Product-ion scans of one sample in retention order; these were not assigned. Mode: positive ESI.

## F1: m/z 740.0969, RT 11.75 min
strong (>30%): 740.0933
medium (5-30%): 737.4915 391.3029 390.2928 309.2307 273.0702 242.1334 232.9916 232.0932 202.0818 181.0823 149.0612 141.0518
weak (<5%): 723.5469 445.3177 365.1395 347.1603 343.2265 291.0806 284.1973 235.1300 156.0367

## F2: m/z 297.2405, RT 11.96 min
strong (>30%): 297.2383
medium (5-30%): 295.1449 282.2429 265.1161 254.2484 250.1700 249.9831 238.1507 237.1075 227.0183 222.1611 219.2121 217.1963 196.0984 190.1405 185.0757 177.0333 165.0292 147.1160 127.0831 115.0960 95.0830

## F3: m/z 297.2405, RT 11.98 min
strong (>30%): 297.2411
medium (5-30%): 295.3067 295.2329 283.0302 277.1609 263.2485 228.1378 179.0847 179.0648 171.0169 164.9976 162.0492 159.0874 153.0889 151.0814 119.0874 111.0430
weak (<5%): 269.1958 266.9892 236.1018 165.0966 135.0778

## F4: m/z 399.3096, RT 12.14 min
strong (>30%): 399.3068
medium (5-30%): 336.2215 139.1137
weak (<5%): 397.2663 362.3107 337.2268 334.2659 318.1510 310.3028 291.1687 267.9985 221.1517 210.1000 209.0854 192.1862 191.1300 174.0035 170.0615 151.1065 137.0599 111.0776 97.1067

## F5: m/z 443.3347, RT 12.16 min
strong (>30%): 443.3342
medium (5-30%): 315.1624 312.1835 311.2653 198.0647 186.0903 183.0661 182.0959 177.1425 147.0877 135.1256 127.1081 125.0149 123.0415 114.0877 113.0600
weak (<5%): 404.3314 284.1928 260.7369 218.1824 209.0787 119.9963

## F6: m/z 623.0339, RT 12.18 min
strong (>30%): 623.0313 540.0049 477.9891
medium (5-30%): 621.4238 558.0178 541.0134 475.9957 457.9794 455.9843 415.9675 413.9747 393.9704 351.9636 333.9468 331.9528 289.9429 287.9466
weak (<5%): 478.9845 416.9608 292.9217 288.9306 125.9941

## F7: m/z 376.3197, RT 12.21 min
strong (>30%): 376.3175 374.3018
medium (5-30%): 212.1076
weak (<5%): 357.3203 244.1332 179.0658 132.9826

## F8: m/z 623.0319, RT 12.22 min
strong (>30%): 623.0281 540.0046
medium (5-30%): 558.0141 541.0101 477.9860 475.9910 455.9848 415.9696 413.9792 393.9693 353.9543 351.9592 333.2888 331.9530 322.2686 289.9443 125.9900
weak (<5%): 621.4208 457.9940 349.9567 309.9647 207.9846

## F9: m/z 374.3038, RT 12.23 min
strong (>30%): 374.3011
medium (5-30%): 328.2726
weak (<5%): 315.1890 311.2013 309.2748 303.2112 294.2726 293.0772 292.0686 271.1956 261.1453 228.9938 228.0196 227.0235 213.1495 211.9948 179.1061 176.0652 153.0967 151.1495 131.0165 113.0663

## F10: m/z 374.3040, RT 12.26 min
strong (>30%): 374.3025
medium (5-30%): 330.1446 315.1942 291.2683 247.0091 197.1673
weak (<5%): 332.1932 329.2678 326.0888 319.2039 317.2053 288.0889 271.2147 250.0880 229.9952 226.1646 226.0896 215.0770 179.1081 169.0855 138.0658 109.0989

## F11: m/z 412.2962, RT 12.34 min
strong (>30%): 376.3178
medium (5-30%): 377.3186

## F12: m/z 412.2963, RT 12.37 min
strong (>30%): 376.3188
medium (5-30%): 377.3210

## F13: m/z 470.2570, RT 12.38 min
strong (>30%): 376.3193
medium (5-30%): 449.3141 437.1384 412.2978 403.2692 392.9968 385.2126 377.3147 376.2676 349.1847 279.1202 263.2462 253.0726 237.1194 226.1156 197.0769 190.8495 184.1231 156.9979 137.0901 129.1032 110.0699

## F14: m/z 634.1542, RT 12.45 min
strong (>30%): 634.1508 358.0631 357.0677 301.0596 287.0068
medium (5-30%): 375.0783 374.0977 362.0205 359.0680 356.0704 355.0658 302.0627 300.0629 288.0074 286.0089 285.0064 227.0453 226.0555 225.0641 225.0429 224.0645 223.0668

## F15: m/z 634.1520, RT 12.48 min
strong (>30%): 634.1462 357.0694 356.0686 286.0152 225.0573
medium (5-30%): 577.3311 361.0229 358.0721 355.0735 301.0550 300.0557 299.0625 286.9953 268.9973 267.9981 267.0800 226.0603 224.0651 223.0616 181.0872 131.0906 123.0684

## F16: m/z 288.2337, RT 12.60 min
strong (>30%): 288.2319
medium (5-30%): 273.2073 272.2029 259.1915 226.1407 225.1621 207.1492 168.1058 135.0804 95.0910
weak (<5%): 258.1846 212.1566 208.1288 190.0881 149.1265 146.0950 134.0980 133.1025 126.0907 125.0659 119.0829 111.1006

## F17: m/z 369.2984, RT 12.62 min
strong (>30%): 369.2983
medium (5-30%): 311.2242 295.1224 237.1128 234.1131 168.1034 125.0175 123.0421 121.0630 107.0880
weak (<5%): 367.2781 311.1457 311.1105 301.2042 292.2148 285.0081 202.1298 179.1023 179.0712 177.1277 153.1243

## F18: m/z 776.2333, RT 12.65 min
strong (>30%): 359.0265 356.0732 355.0696 299.0617 223.0657
medium (5-30%): 445.1225 430.0919 429.0869 373.0822 372.1022 371.1008 361.0238 360.0314 357.0677 303.0186 301.0587 300.0615 297.0842 285.0119 281.0503 225.0442 167.0555

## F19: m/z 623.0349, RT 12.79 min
strong (>30%): 623.0320 540.0036 477.9879
medium (5-30%): 558.0156 541.0090 475.9989 455.9872 433.9949 415.9716 413.9854 395.9697 393.9655 376.3203 351.9562 333.9488 331.9457 291.9370 290.9268 269.9299 268.9861 125.9916 123.0365

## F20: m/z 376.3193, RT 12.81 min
strong (>30%): 376.3189
medium (5-30%): 374.2321 259.0475 221.1207 175.0869 147.1204 119.9725 107.0950
weak (<5%): 374.1871 334.1735 321.1581 310.0977 295.2314 290.2758 265.1071 251.0388 231.0300 225.1683 225.1335 224.1774 184.1141 142.0870

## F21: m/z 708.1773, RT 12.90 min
strong (>30%): 708.1702 357.0689
medium (5-30%): 433.0799 432.0856 431.0854 430.0892 429.0908 374.0960 373.0989 372.1038 371.1011 361.0248 360.0313 359.0618 358.0655 356.0688 355.0694 301.0592 300.0563 225.0590 224.0662 223.0635

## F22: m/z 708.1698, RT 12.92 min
strong (>30%): 708.1708 358.0659 357.0663 356.0717 355.0692 301.0593 300.0604 299.0610 223.0655 167.0556
medium (5-30%): 551.3264 431.0826 430.0853 362.0252 361.0227 360.0279 359.0336 287.0034 286.0098 227.0405 225.0628 225.0418

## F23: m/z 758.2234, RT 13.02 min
strong (>30%): 415.0403 359.0331 299.0626 239.0971 167.0576
medium (5-30%): 503.1011 429.0889 416.0416 361.0258 360.0241 357.0737 356.0742 355.0787 344.9802 341.0180 301.0586 300.0639 285.0129 281.0543 240.0952 225.0422 168.0605

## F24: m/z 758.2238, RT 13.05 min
strong (>30%): 359.0276 355.0657 299.0614 239.0922
medium (5-30%): 503.1009 430.0870 429.0864 417.0294 416.0357 415.0361 360.0235 356.0746 344.9780 341.0110 301.0609 300.0600 285.0079 281.0534 225.0392 221.0833 167.0530 149.0414

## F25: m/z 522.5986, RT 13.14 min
strong (>30%): 522.5935
medium (5-30%): 504.2687 503.4058 502.9841 460.4714 422.3343 377.2661 348.1524 309.1163 282.2764 279.1265 270.3095 242.0657 235.1285 221.1118 213.1100 207.1034 175.1414 138.9050 135.0067 132.9957 121.0951

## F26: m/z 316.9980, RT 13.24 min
strong (>30%): 273.0032
medium (5-30%): 317.0005 315.1731 270.1663 261.1305 255.2097 239.0839 231.0549 207.1085 177.0856 177.0582 154.1135 133.0801 125.1081 114.0641

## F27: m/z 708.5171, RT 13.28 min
strong (>30%): 664.4524 663.4537 608.3931 607.3922 551.3250 495.2666
medium (5-30%): 705.5189 704.4050 666.4725 651.3425 609.3878 553.3286 552.3246 496.2652 439.1995 367.1792 316.9995 211.0917 181.1599 179.1127 163.1131 116.0523

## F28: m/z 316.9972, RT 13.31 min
strong (>30%): 273.0061
medium (5-30%): 317.0012 274.0084 167.1067
weak (<5%): 315.1897 291.0152 275.0040 223.1310

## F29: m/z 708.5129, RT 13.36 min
strong (>30%): 663.4531 608.3918 607.3906 552.3320 551.3255 495.2647
medium (5-30%): 708.5099 665.4594 664.4532 609.3919 496.2700 439.1982 316.9966
weak (<5%): 553.3422

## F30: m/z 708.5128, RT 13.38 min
strong (>30%): 664.4518 663.4537 607.3902 552.3303 551.3300 495.2637
medium (5-30%): 708.5045 609.3922 608.3905 607.3317 553.3392 497.2810 496.2664 439.2025 383.1380 316.9992
weak (<5%): 665.4620

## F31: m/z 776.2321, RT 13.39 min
strong (>30%): 371.0981 359.0287 356.0708 355.0698 299.0621 285.0086 223.0640
medium (5-30%): 445.1186 430.0931 429.0896 373.0864 372.1011 361.0269 360.0294 357.0656 341.0175 301.0568 300.0622 297.0834 281.0509 225.0435 167.0573

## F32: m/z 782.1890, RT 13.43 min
strong (>30%): 782.1885 372.0981 361.0280 358.0709 357.0685 356.0737 355.0687 301.0618 299.0588
medium (5-30%): 447.1147 432.0891 373.0918 360.0535 359.0296 300.0582 287.0047 286.0101 285.0105 227.0405 225.0598 223.0643 167.0563

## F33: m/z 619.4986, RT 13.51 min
strong (>30%): 619.5020 266.1698
medium (5-30%): 617.4844 617.3346 616.5795 559.5159 558.0122 540.0091 477.9908 475.9928 415.9779 377.3221 376.3245 316.9432 314.9513 297.1509 295.1150 268.1848 233.1605 197.0764 195.1040 155.1160

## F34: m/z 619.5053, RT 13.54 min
strong (>30%): 619.5062 266.1731
medium (5-30%): 617.5804 617.4606 617.2518 616.5845 615.5774 561.4238 560.5091 559.5152 540.0070 477.9769 455.9813 413.9742 395.9573 377.3233 376.3125 375.2559 289.9444 171.1028 165.0530
weak (<5%): 191.1411

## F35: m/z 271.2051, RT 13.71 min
strong (>30%): 226.1446 225.1589 207.1478 168.1019
medium (5-30%): 230.1418 227.1672 227.1462 208.1538 197.1268 169.1045 169.0834 167.1186 141.0931 140.1107 126.0934 98.0608
weak (<5%): 237.1031 139.1238

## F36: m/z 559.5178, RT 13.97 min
strong (>30%): 559.5154
medium (5-30%): 557.4596 519.3155 509.3235 500.3650 499.3790 454.2450 443.3221 430.2866 369.1853 311.0770 274.1823 273.1750 270.2096 261.1088 251.0296 221.0102 195.0962 163.0997 149.0182 123.0447 104.0724

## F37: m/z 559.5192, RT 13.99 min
strong (>30%): 559.5212
medium (5-30%): 503.3009 440.2224 383.0148 329.1550 273.1730
weak (<5%): 557.4836 523.2868 519.2960 516.3355 516.2978 499.3713 385.2457 299.1230 227.0347 226.9529 217.0771 199.0062 181.0835 180.9012 158.1083 148.9676

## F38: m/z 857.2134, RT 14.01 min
strong (>30%): 857.2058 855.2079
medium (5-30%): 795.4122 448.1238 373.0987 371.1028 362.0305 361.0203 360.0647 359.0289 358.0735 357.0656 356.0777 355.0650 303.0583 303.0171 301.0640 300.0605 299.0592 297.0832 239.1157 229.0397

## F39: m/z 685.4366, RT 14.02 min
strong (>30%): 685.4311
medium (5-30%): 682.3279 646.0705 625.4733 530.3523 447.1630 388.9023 385.0003 365.1348 359.0263 337.1951 327.1401 321.1000 315.1822 301.1786 281.1413 237.1111 217.1033 200.0645 190.9919 183.0642 123.0391

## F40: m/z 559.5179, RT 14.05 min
strong (>30%): 559.5165
medium (5-30%): 557.4574 541.3827 516.2636 502.4324 443.3082 378.9644 345.2730 303.1348 285.1753 279.1612 251.0330 189.0487 181.0267 180.1398 159.0350 153.0565 152.0022 140.9673 132.9875 131.0071 107.0855

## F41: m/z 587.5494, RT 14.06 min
strong (>30%): 587.5475
weak (<5%): 585.5586 584.4557 507.3327 499.2216 459.3862 453.0218 447.3344 424.1989 383.0107 381.1632 367.0815 313.0101 277.0766 255.1238 218.0416 216.9268 206.8933 177.0857 131.0097 125.0945 102.8555

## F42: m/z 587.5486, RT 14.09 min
strong (>30%): 587.5463
weak (<5%): 585.4911 391.2214 390.7940 350.1783 344.8785 319.0209 297.0987 262.0714 231.1275 226.9494 218.9185 206.8913 205.0407 191.0332 188.9287 181.0232 174.9537 165.9964 165.0574 164.9950 123.0382

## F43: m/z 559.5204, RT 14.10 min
strong (>30%): 559.5214
medium (5-30%): 557.4763 557.4409 557.3953 515.3138 424.1295 377.0257 319.1128 252.1266 251.0343 226.9551 218.9227 217.9296 217.0785 216.9235 196.8721 176.0621 158.9623 137.0640 132.9858 121.0855 117.0917

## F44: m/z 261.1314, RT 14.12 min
strong (>30%): 261.1276
medium (5-30%): 259.1642 259.1184 245.1590 240.1076 234.0968 216.1285 175.1210 165.0903 147.0003

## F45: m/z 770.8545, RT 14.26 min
strong (>30%): 226.9515
medium (5-30%): 430.9116 362.9241 294.9386 158.9635

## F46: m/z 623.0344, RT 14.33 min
strong (>30%): 623.0301 540.0078
medium (5-30%): 558.0178 541.0088 477.9875 475.9903 455.9872 415.9702 413.9781 393.9665 351.9636 349.9617 331.9497 329.9531 289.9433 248.9779
weak (<5%): 457.9824 373.9632 333.9461 290.9271 167.9994 125.9898

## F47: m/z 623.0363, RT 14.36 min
strong (>30%): 623.0299 558.0135 540.0087
medium (5-30%): 477.9858 475.9927 457.9863 455.9870 415.9723 413.9770 393.9708 333.9516 331.9515 309.9514 289.9448 269.9379
weak (<5%): 559.0286 541.0112 411.9752 373.9561 354.9370 353.9512 168.0037

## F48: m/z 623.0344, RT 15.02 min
strong (>30%): 623.0316 558.0166 540.0059 477.9898
medium (5-30%): 559.0125 541.0098 475.9922 455.9877 415.9715 413.9770 393.9707 351.9594 331.9533 291.9346 290.9253 289.9457
weak (<5%): 602.0281 457.9855 391.9720 125.9918

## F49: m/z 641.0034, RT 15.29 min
strong (>30%): 639.0292 602.0089 584.6881 579.9964 579.7271 529.2126 503.9009 482.7810 479.7382 466.8878 460.6754 456.8175 454.7932 427.8277 399.7404 396.7827 388.7167 367.0903 314.0086 312.0285 246.9860 245.1232

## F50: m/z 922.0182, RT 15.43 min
strong (>30%): 922.0099
medium (5-30%): 830.9894 714.7423 622.0341 620.6061 487.0067 195.0537
weak (<5%): 305.2467

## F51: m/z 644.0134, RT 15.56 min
strong (>30%): 644.0140
medium (5-30%): 603.0274 602.0233 518.0180 505.9184 478.8530 432.9256 392.8389 344.9433
weak (<5%): 519.0138 511.9723 507.7292 498.7279 497.9949 483.3890 477.7048 446.2714 429.7857 374.9469 340.1733 306.9152 193.0462

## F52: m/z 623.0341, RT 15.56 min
strong (>30%): 623.0311 558.0170 540.0066
medium (5-30%): 541.0069 477.9899 475.9926 455.9897 415.9716 413.9788 393.9716 351.9606 331.9515 291.9378 289.9417
weak (<5%): 559.0162 457.9835 395.9657 353.9570 329.9601 290.9261

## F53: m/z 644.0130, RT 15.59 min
strong (>30%): 644.0132
medium (5-30%): 622.0128 602.0184
weak (<5%): 637.9562 597.2883 593.3919 580.2344 563.7972 560.7115 552.9624 519.9716 518.6948 494.7943 477.9968 472.8359 471.0600 455.9916 431.8480 370.2784 326.9469 169.9599 166.0019

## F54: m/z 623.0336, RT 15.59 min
strong (>30%): 623.0325 540.0063 477.9887
medium (5-30%): 558.0178 541.0084 475.9927 457.9818 455.9869 415.9728 413.9761 393.9709 351.9582 331.9530 291.9374 289.9450
weak (<5%): 559.0168 478.9862 395.9644 353.9591 269.9360

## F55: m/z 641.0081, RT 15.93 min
strong (>30%): 602.0192
medium (5-30%): 639.2614 602.7202 587.7311 565.7449 527.7449 526.9392 518.0190 462.1736 450.7924 431.9179 422.9539 405.1763 366.9838 314.8373 226.9764 146.0645

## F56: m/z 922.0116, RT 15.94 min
strong (>30%): 922.0068
medium (5-30%): 802.0945 771.7823 696.6505 622.0167 602.0092 492.9198 414.8580 392.2316 371.9695 342.9936 301.1375 160.0497
weak (<5%): 830.6837 803.5178 755.8090 642.5651

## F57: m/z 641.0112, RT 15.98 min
strong (>30%): 603.0348 602.0220 582.0165
medium (5-30%): 549.6486 521.7477 456.0240 405.8405 365.7651 359.8012 356.9723 326.9142 274.0953 156.0458

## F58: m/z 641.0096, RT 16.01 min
strong (>30%): 637.9827 602.0212 600.0547 582.0139 550.7510 545.8780 519.9971 518.0052 489.8979 476.7645 440.8808 392.7671 372.0184 341.7995 337.8360 329.9572 211.1393

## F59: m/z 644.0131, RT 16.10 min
strong (>30%): 644.0133
medium (5-30%): 602.0262 512.8557 494.7286 441.9202 330.9919
weak (<5%): 641.0125 596.6793 592.6157 558.7303 548.9891 530.9057 516.7547 501.7580 469.9306 452.8916 244.9177 201.9606 167.0790

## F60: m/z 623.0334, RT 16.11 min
strong (>30%): 623.0319 540.0059 477.9893
medium (5-30%): 558.0163 541.0085 478.9862 475.9949 457.9839 455.9860 415.9708 413.9773 393.9704 351.9619 331.9546 289.9441
weak (<5%): 559.0156 395.9688 373.9629 333.9498 329.9580 311.9480 269.9365

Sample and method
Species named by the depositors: Colostethus panamansis
Instrument: maXis
Study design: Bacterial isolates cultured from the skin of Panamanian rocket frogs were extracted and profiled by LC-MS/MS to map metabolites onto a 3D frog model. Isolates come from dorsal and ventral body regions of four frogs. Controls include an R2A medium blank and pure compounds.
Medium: R2A broth
Setting: ventral skin
Extract: ethyl acetate
Title: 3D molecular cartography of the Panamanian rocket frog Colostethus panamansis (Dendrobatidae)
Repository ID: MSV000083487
